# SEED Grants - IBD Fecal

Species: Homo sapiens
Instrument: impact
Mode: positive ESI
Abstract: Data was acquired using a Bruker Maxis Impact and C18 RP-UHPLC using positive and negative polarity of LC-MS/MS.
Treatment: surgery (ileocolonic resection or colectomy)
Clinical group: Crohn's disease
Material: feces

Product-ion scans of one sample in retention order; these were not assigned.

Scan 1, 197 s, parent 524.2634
tall at m/z 116.0677	173.1248.
medium at m/z 120.0820.

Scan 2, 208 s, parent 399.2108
tall at m/z 396.7030	399.2112.
medium at m/z 115.9584	143.1180	181.0382	251.0885	361.1833	374.6888	396.2075.

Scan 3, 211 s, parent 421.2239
tall at m/z 421.2234.
medium at m/z 294.1556	418.2141	418.7135.
short at m/z 89.0627	110.0695	120.0793	165.0537	180.1005	208.0987	251.0865	255.1219	295.1640	349.1806	393.2109	405.2117	419.2192.

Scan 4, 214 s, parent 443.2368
tall at m/z 440.2293	443.2362.
medium at m/z 440.7279.
short at m/z 110.0724	120.0800	144.0731	177.1161	180.0491	207.0572	207.1093	217.1052	251.0790	287.1448	305.1528	331.1716	349.1783	361.1847	405.2062	418.2181	418.7202	437.2408	441.2304.

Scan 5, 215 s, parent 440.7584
tall at m/z 89.0602	136.0739	314.1646	349.1825	418.2144	437.2362.
medium at m/z 86.0958	180.0451	405.2110	418.7172	438.2203.

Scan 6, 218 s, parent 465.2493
tall at m/z 465.2488.
medium at m/z 462.2399	462.7451.
short at m/z 89.0616	233.0731	251.0841	305.1582	349.1835	361.1803	393.2057	405.2090	437.2415	440.2288	463.2426.

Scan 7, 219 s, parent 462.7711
tall at m/z 133.0851	251.0731	393.2100	437.2397	449.2371.

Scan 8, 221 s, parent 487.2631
tall at m/z 487.2632.
medium at m/z 484.2537	484.7559.
short at m/z 86.0973	89.0584	133.0838	233.0693	233.1052	251.0795	305.1567	317.1617	321.1220	349.1835	361.1852	405.2122	437.2373	449.2363	462.2444	481.2670	485.2584.

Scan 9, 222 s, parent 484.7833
tall at m/z 187.1480	277.0963	305.1616	361.1768	437.2375	449.2365	462.2501.
medium at m/z 405.2122.

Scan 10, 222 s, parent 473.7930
tall at m/z 229.1537.
medium at m/z 120.0815.
short at m/z 70.0660	133.0841	159.0932	166.0858	219.1459	221.1364	229.1141	230.1579	393.2155	405.2183	437.2362	449.2259.

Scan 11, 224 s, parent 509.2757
tall at m/z 509.2763.
medium at m/z 506.2688.
short at m/z 89.0596	166.0907	251.0802	263.0800	349.1795	393.2164	437.2294	481.2609	484.2541	493.2633	506.7678	507.2716.

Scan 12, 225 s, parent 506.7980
tall at m/z 166.0852	393.2084	437.2324.
